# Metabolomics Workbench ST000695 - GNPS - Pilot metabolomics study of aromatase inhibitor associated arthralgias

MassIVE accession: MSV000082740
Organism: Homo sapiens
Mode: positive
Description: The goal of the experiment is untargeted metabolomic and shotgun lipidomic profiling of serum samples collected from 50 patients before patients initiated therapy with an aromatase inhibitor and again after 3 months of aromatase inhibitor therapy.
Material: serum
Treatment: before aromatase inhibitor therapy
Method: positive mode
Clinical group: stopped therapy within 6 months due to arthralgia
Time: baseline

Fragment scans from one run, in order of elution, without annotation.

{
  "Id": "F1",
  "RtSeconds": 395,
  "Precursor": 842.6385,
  "peaks": [[184.0732, 11], [784.5846, 100], [842.6345, 17]]
}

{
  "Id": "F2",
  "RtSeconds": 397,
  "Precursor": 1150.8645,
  "peaks": [[184.0728, 15], [731.6085, 18], [732.6071, 13], [733.6115, 7], [758.5647, 100], [759.5730, 46], [760.5891, 2], [772.5869, 3], [784.5821, 57], [785.5858, 32], [786.5831, 3], [1150.8507, 4], [1150.8783, 3]]
}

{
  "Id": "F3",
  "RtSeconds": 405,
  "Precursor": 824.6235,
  "peaks": [[184.0734, 35], [185.0761, 5], [766.5733, 100]]
}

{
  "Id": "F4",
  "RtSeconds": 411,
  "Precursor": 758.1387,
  "peaks": [[124.9998, 2], [184.0732, 100], [739.6138, 2]]
}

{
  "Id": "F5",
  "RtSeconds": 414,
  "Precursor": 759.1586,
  "peaks": [[124.9989, 3], [184.0729, 100], [185.0760, 7]]
}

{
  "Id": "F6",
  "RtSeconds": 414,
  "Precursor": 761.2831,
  "peaks": [[86.0975, 3], [124.9998, 5], [184.0726, 100], [185.0756, 15], [759.1396, 3]]
}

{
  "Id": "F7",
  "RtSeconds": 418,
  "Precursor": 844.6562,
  "peaks": [[184.0730, 14], [786.5988, 100]]
}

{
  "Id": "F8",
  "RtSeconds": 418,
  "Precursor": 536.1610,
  "peaks": [[73.0482, 2], [147.0661, 9], [149.0456, 4], [207.0326, 3], [221.0838, 8], [223.0584, 6], [239.0919, 2], [265.0200, 4], [281.0509, 97], [299.0612, 15], [326.9636, 18], [341.0163, 12], [344.9737, 5], [359.0275, 3], [415.0376, 22], [503.1081, 38], [519.1376, 29], [536.1648, 100]]
}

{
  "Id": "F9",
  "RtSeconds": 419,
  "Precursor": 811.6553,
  "peaks": [[86.0976, 3], [125.0000, 7], [184.0728, 100], [185.0755, 41], [524.3694, 3], [525.3737, 3], [808.9970, 18]]
}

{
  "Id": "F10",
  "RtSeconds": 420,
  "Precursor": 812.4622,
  "peaks": [[124.9999, 2], [184.0735, 100], [185.0762, 31], [186.0777, 10], [810.0012, 4]]
}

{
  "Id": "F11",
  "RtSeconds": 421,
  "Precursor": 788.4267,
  "peaks": [[124.9996, 4], [184.0729, 100], [185.0761, 34], [186.0772, 11], [786.0749, 4]]
}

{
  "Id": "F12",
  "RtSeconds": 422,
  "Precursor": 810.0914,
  "peaks": [[124.9998, 2], [184.0734, 100], [808.0005, 2]]
}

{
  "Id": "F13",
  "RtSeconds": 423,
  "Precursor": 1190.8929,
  "peaks": [[184.0729, 9], [749.5137, 3], [760.5815, 7], [774.5939, 8], [775.6038, 5], [786.5978, 100], [787.6038, 32], [788.6076, 4], [808.5792, 38], [809.5848, 25], [810.5952, 28], [811.5975, 5], [1190.8828, 22]]
}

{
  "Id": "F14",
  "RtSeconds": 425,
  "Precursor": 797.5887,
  "peaks": [[184.0732, 100], [185.0764, 10], [625.5170, 8], [656.5651, 4], [749.5083, 9], [786.5972, 75], [787.6015, 11], [788.6018, 12], [789.6071, 10], [790.6157, 4]]
}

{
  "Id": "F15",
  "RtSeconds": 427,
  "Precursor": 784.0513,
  "peaks": [[184.0735, 100], [185.0764, 4], [761.5867, 5], [762.5919, 6], [763.5977, 4]]
}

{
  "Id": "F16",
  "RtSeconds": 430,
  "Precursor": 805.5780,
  "peaks": [[184.0731, 10], [185.0794, 1], [253.0856, 1], [502.3327, 6], [504.3313, 2], [506.3583, 6], [603.5256, 4], [622.4968, 2], [622.5455, 2], [663.4406, 4], [664.5765, 1], [746.5209, 1], [747.6033, 1], [747.6414, 1], [765.4825, 2], [774.5862, 2], [782.5718, 2], [782.6118, 2], [786.6020, 14], [787.6024, 3], [788.6207, 1], [805.5763, 100]]
}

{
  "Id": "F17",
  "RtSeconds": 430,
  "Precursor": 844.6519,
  "peaks": [[184.0733, 10], [786.5998, 100], [844.6514, 15]]
}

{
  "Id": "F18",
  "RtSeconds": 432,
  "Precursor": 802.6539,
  "peaks": [[184.0727, 51], [185.0748, 5], [264.2703, 3], [742.5706, 4], [744.5880, 100], [774.5963, 17], [775.6022, 14], [786.5929, 6], [787.6064, 4], [796.6153, 3], [800.6134, 4]]
}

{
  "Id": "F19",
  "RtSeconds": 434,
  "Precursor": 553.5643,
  "peaks": [[252.2685, 8], [253.2715, 7], [264.2692, 74], [265.2727, 77], [282.2795, 11], [283.2831, 11], [505.5166, 6], [517.5181, 21], [535.5267, 100]]
}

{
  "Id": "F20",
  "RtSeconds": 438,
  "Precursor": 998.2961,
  "peaks": [[184.0753, 1], [185.0717, 1], [221.0869, 1], [223.0601, 1], [225.0489, 1], [267.0071, 1], [281.0486, 4], [295.1026, 1], [297.0812, 1], [299.0622, 2], [341.0190, 6], [355.0711, 21], [371.1016, 19], [415.0329, 2], [429.0900, 17], [445.1202, 14], [503.1114, 7], [519.1389, 2], [725.1822, 1], [814.6131, 3], [963.2466, 14], [998.2866, 100]]
}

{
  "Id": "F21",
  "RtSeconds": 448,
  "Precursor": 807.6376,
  "peaks": [[184.0726, 4], [624.5652, 11], [748.5543, 21], [785.6478, 1], [786.5964, 1], [807.6280, 100]]
}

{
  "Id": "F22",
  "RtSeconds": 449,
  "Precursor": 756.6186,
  "peaks": [[184.0721, 13], [236.2366, 20], [254.2486, 2], [264.2662, 7], [558.5595, 13], [576.5696, 47], [594.5834, 7], [614.5548, 2], [615.5620, 27], [738.6204, 100]]
}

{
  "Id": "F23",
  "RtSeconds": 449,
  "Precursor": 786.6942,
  "peaks": [[124.9993, 3], [184.0725, 100], [185.0757, 26], [768.6417, 9], [784.1153, 8]]
}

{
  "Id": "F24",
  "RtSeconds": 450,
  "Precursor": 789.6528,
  "peaks": [[124.9991, 4], [184.0724, 100], [185.0755, 38], [525.3745, 2], [787.0803, 11]]
}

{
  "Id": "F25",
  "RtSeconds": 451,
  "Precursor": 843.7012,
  "peaks": [[184.0724, 17], [785.6498, 100], [843.7001, 17]]
}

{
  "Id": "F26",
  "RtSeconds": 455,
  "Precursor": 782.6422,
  "peaks": [[184.0734, 64], [262.2532, 19], [264.2677, 5], [572.5738, 3], [584.5742, 13], [586.5920, 3], [599.5026, 5], [602.5867, 43], [620.5954, 6], [641.5734, 6], [723.4983, 8], [723.5524, 4], [758.5689, 3], [764.6363, 100]]
}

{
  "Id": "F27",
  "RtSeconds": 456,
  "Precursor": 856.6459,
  "peaks": [[184.0733, 12], [796.6365, 2], [797.6245, 2], [798.6275, 43], [856.6394, 100]]
}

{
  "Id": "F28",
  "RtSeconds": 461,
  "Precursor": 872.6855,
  "peaks": [[184.0732, 10], [814.6311, 100]]
}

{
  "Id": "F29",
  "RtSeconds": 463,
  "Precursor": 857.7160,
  "peaks": [[184.0729, 15], [195.0356, 27], [799.6650, 100], [857.7140, 12]]
}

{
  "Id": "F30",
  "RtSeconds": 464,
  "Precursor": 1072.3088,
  "peaks": [[221.0833, 1], [223.0630, 1], [267.0031, 1], [281.0528, 3], [295.0994, 1], [297.0825, 1], [341.0170, 4], [355.0687, 15], [371.1007, 12], [371.1284, 1], [415.0341, 1], [429.0886, 8], [445.1184, 12], [503.1048, 4], [519.1346, 2], [519.1553, 1], [577.1420, 1], [667.1714, 1], [799.2006, 1], [1021.2347, 2], [1037.2664, 12], [1072.3065, 100]]
}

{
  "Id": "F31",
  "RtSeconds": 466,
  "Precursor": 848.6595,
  "peaks": [[184.0737, 11], [789.6141, 3], [790.6215, 14], [848.6541, 100]]
}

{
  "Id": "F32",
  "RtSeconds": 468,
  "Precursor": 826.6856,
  "peaks": [[184.0735, 18], [185.0762, 2], [264.2695, 2], [616.6015, 1], [628.6027, 5], [630.6201, 1], [646.6111, 6], [664.6202, 1], [767.4923, 1], [767.5354, 1], [768.5906, 2], [808.6619, 19], [826.6797, 100]]
}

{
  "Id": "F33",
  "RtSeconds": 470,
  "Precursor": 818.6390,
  "peaks": [[184.0724, 15], [760.5819, 100], [814.6749, 3], [818.6354, 54]]
}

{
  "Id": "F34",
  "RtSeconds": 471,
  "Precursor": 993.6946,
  "peaks": [[184.0731, 11], [799.6649, 100], [933.6419, 4], [993.6960, 24]]
}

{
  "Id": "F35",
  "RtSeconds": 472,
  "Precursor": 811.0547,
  "peaks": [[184.0737, 30], [264.2669, 5], [626.5864, 13], [627.5870, 64], [630.6105, 5], [750.5739, 10], [751.5789, 100], [752.5851, 3], [792.6742, 11], [808.5886, 7]]
}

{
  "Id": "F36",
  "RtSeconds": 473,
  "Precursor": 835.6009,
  "peaks": [[652.5994, 55], [776.5920, 100], [835.5932, 3]]
}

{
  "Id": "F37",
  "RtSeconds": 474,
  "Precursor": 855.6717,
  "peaks": [[184.0729, 20], [652.5979, 23], [675.6451, 2], [776.5948, 24], [795.6057, 2], [795.6469, 6], [796.5922, 12], [796.6219, 7], [797.5649, 3], [797.6228, 100], [799.2238, 2], [835.6584, 12], [855.6677, 99]]
}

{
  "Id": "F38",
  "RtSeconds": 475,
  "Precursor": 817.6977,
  "peaks": [[184.0730, 16], [185.0770, 4], [186.0787, 4], [187.0798, 1], [637.6298, 1], [652.5971, 1], [655.6373, 2], [758.5426, 1], [758.5801, 1], [759.5712, 29], [776.5956, 1], [799.6623, 2], [810.6604, 1], [813.6641, 1], [813.6922, 1], [817.6907, 100]]
}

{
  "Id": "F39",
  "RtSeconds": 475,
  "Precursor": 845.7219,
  "peaks": [[184.0731, 16], [787.5907, 2], [787.6664, 100], [845.7186, 16]]
}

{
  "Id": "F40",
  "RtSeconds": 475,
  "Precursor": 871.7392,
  "peaks": [[184.0731, 15], [813.6828, 100], [871.7346, 13]]
}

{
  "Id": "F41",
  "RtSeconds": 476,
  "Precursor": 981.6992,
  "peaks": [[184.0727, 14], [787.6680, 100], [981.6930, 22]]
}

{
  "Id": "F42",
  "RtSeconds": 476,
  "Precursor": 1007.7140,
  "peaks": [[184.0728, 11], [813.6828, 100], [1007.7100, 21]]
}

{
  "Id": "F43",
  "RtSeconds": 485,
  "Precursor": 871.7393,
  "peaks": [[184.0732, 13], [813.6828, 100], [871.7343, 12]]
}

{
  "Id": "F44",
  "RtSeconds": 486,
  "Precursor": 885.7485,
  "peaks": [[184.0731, 11], [827.6914, 100], [885.7388, 16]]
}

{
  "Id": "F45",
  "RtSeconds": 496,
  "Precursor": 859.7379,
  "peaks": [[184.0731, 15], [801.6843, 100], [859.7326, 14]]
}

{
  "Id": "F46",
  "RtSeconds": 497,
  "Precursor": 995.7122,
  "peaks": [[184.0730, 11], [801.6832, 100], [995.7122, 21]]
}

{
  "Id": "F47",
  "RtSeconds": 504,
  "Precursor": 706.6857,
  "peaks": [[59.0622, 10], [184.0711, 9], [333.2776, 2], [335.2942, 2], [337.2766, 1], [512.4504, 8], [630.6392, 2], [643.6005, 4], [643.6240, 8], [648.6229, 7], [671.5446, 9], [689.4635, 3], [689.5591, 9], [706.6755, 100]]
}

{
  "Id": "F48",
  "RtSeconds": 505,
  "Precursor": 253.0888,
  "peaks": [[59.0628, 42], [88.9381, 2], [116.9678, 60], [134.9779, 5], [152.9883, 2], [195.0358, 100], [253.0887, 14]]
}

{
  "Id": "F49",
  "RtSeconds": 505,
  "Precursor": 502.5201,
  "peaks": [[89.0599, 3], [107.0702, 38], [485.4906, 47], [502.5156, 100]]
}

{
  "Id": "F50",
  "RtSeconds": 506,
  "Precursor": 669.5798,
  "peaks": [[59.0628, 12], [195.0346, 4], [195.0448, 1], [624.6164, 3], [651.3614, 2], [651.6403, 4], [669.5781, 100]]
}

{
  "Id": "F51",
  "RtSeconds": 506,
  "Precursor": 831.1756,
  "peaks": [[184.0724, 32], [186.0708, 5], [619.0120, 9], [632.6248, 4], [641.6099, 5], [648.5154, 6], [650.6491, 17], [654.6097, 18], [668.6713, 8], [764.5986, 21], [765.5960, 7], [772.5983, 13], [772.6238, 6], [773.6113, 5], [778.5999, 12], [779.6072, 17], [812.7156, 5], [823.6552, 74], [823.6887, 36], [824.6654, 100], [827.6866, 5], [831.1769, 72]]
}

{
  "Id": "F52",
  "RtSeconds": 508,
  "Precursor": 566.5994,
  "peaks": [[59.0633, 35], [195.0354, 2], [265.2751, 6], [298.3474, 8], [329.0190, 4], [371.0522, 5], [372.0583, 20], [476.3074, 5], [548.5542, 11], [549.4966, 11], [550.6398, 84], [566.5911, 100]]
}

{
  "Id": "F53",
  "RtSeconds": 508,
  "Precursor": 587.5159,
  "peaks": [[59.0633, 38], [59.0732, 6], [195.0373, 7], [370.3565, 7], [466.9685, 8], [587.5218, 100]]
}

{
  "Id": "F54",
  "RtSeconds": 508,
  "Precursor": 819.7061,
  "peaks": [[125.0024, 1], [184.0735, 17], [185.0773, 5], [186.0768, 3], [187.0903, 1], [196.0418, 1], [618.6233, 1], [654.6281, 1], [760.5978, 2], [761.5876, 22], [764.5859, 2], [764.6357, 1], [778.6155, 3], [797.6751, 1], [801.6810, 6], [801.7163, 3], [813.6867, 1], [815.7059, 11], [816.7089, 1], [817.0235, 1], [819.7077, 100]]
}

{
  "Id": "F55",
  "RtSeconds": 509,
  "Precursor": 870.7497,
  "peaks": [[59.0616, 4], [184.0722, 14], [264.2684, 2], [614.6446, 2], [632.6382, 5], [632.6624, 1], [794.6796, 18], [810.6524, 6], [810.6732, 2], [811.5607, 2], [811.5866, 1], [812.6168, 52], [812.6721, 10], [812.7256, 3], [837.7146, 5], [839.6641, 5], [852.6698, 3], [852.7440, 1], [870.7469, 100]]
}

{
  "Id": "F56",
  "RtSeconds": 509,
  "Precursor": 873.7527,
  "peaks": [[184.0729, 13], [815.6995, 100], [873.7529, 12]]
}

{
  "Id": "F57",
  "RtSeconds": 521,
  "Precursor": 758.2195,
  "peaks": [[147.0665, 1], [149.0466, 1], [184.0736, 7], [221.0821, 3], [267.0046, 1], [281.0504, 11], [295.1039, 2], [299.0619, 2], [326.9666, 1], [341.0188, 6], [355.0685, 5], [359.0267, 1], [415.0368, 5], [429.0852, 7], [474.9907, 1], [503.1098, 11], [670.6036, 1], [755.7666, 1], [758.2184, 100]]
}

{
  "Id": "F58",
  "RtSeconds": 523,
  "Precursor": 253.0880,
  "peaks": [[59.0628, 40], [88.9382, 3], [114.9529, 2], [116.9682, 57], [134.9789, 4], [152.9885, 3], [195.0355, 100], [253.0885, 12]]
}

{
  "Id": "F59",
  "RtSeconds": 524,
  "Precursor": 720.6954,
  "peaks": [[59.0634, 11], [184.0738, 4], [278.2880, 2], [317.2010, 1], [369.3496, 1], [579.5092, 3], [579.5312, 6], [579.5547, 5], [644.6190, 3], [644.6404, 2], [658.6168, 1], [662.6433, 1], [703.4484, 1], [720.6985, 100]]
}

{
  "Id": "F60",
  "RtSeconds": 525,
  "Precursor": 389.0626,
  "peaks": [[116.9678, 24], [134.9780, 3], [195.0357, 100], [371.0542, 19], [389.0646, 7]]
}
